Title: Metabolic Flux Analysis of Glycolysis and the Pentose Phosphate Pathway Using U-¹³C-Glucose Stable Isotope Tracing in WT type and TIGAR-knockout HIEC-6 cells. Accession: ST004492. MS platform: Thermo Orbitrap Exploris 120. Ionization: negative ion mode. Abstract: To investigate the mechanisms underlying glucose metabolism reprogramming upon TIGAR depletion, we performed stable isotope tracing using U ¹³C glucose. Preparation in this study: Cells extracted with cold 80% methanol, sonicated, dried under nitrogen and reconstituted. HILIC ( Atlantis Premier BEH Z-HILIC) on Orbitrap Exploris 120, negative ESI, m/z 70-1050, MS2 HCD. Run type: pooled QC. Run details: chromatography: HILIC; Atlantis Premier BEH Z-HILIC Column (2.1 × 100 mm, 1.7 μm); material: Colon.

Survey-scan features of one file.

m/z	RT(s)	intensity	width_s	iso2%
200.8060	214	1.5e5	3	-
199.8509	214	1.3e5	4	-
157.8628	214	1.1e5	3	-
154.8687	214	1.0e5	3	-
250.9758	214	7.9e4	3	-
156.8655	214	7.5e4	3	-
330.6996	214	7.3e4	3	-
202.8029	214	7.1e4	3	-
341.9120	214	7.0e4	3	-
336.6911	214	6.8e4	3	-
280.7842	214	6.7e4	2	-
172.8427	214	6.5e4	3	-
151.9182	214	6.3e4	4	-
173.0566	214	6.1e4	2	-
157.0395	214	5.9e4	3	-
272.8830	214	5.6e4	3	-
277.7851	214	5.4e4	2	-
227.0739	214	5.2e4	3	-
323.1070	214	4.8e4	4	-
288.9788	214	4.7e4	2	-
344.9121	214	4.3e4	4	-
196.8946	214	4.0e4	5	-
184.9844	214	4.0e4	2	-
162.0422	214	2.8e4	2	-
262.7587	214	9.6e4	3	-
166.9414	214	4.1e4	5	-
187.8848	214	1.2e5	6	-
186.8870	214	7.0e4	6	-
189.8819	214	6.9e4	5	-
192.9586	214	5.4e4	5	-
169.9365	214	5.1e4	4	-
152.9158	214	4.8e4	5	-
188.8835	214	4.2e4	4	-
214.9241	214	4.1e4	6	-
176.9811	214	3.5e4	3	-
210.9313	215	2.1e5	6	-
213.9262	215	1.3e5	5	-
167.9392	215	1.3e5	5	-
212.9273	215	1.3e5	5	-
282.8087	215	1.1e5	1	-
280.8115	215	9.8e4	1	-
284.8060	215	4.9e4	1	-
162.9825	215	5.0e4	12	-
230.9235	216	1.7e5	3	45
328.9004	216	4.1e4	4	-
286.8898	216	2.7e4	5	-
187.0015	217	3.0e4	5	-
330.8979	217	2.4e4	3	-
332.9529	217	2.4e4	12	-
333.9504	217	3.5e4	13	-
159.9654	217	2.3e4	11	-
299.0024	218	3.2e4	11	-
161.0218	218	8.6e4	2	-
227.0739	218	2.3e4	2	-
203.0561	219	8.0e4	5	-
233.0668	219	8.0e4	5	-
271.0226	219	4.9e4	3	-
155.0351	219	4.8e4	5	-
269.0878	219	4.1e4	4	-
221.0665	219	4.0e4	5	-
251.0771	219	3.4e4	3	-
223.0015	219	3.0e4	3	-
159.0298	219	3.0e4	5	-
273.9293	219	2.8e4	6	-
341.1087	219	2.7e4	3	-
173.0457	219	2.5e4	6	-
359.1195	219	2.4e4	5	-
263.0592	220	2.2e5	7	3
212.0235	220	1.7e5	3	-
307.0841	220	1.2e5	5	-
244.0938	220	1.1e5	3	-
177.0405	220	1.0e5	4	10
383.0650	220	8.7e4	3	-
366.1088	220	7.3e4	3	-
175.9525	220	7.1e4	6	-
205.0525	220	6.4e4	7	-
278.9811	220	4.9e4	5	-
203.0382	220	4.6e4	6	-
174.9547	220	4.3e4	20	-
277.0736	220	3.8e4	5	-
306.0877	220	3.8e4	3	-
187.0419	220	3.2e4	7	-
180.9905	220	2.7e4	3	-
383.1011	220	2.4e4	3	-
323.0439	220	2.4e4	3	-
373.1253	220	2.4e4	4	-
281.0698	220	6.1e4	7	-
173.0568	220	4.8e4	6	-
247.0632	220	3.3e4	6	-
288.9790	222	2.5e4	2	-
266.9678	222	2.3e4	7	-
159.0423	222	2.3e4	2	-
187.0724	222	5.7e4	3	-
156.9830	223	5.1e4	4	-
156.9842	223	2.9e4	2	-
238.9939	224	1.8e5	10	8
187.1088	224	7.1e4	4	-
351.1214	224	5.4e4	3	-
290.0107	224	3.7e4	3	-
223.0205	224	3.6e4	10	-
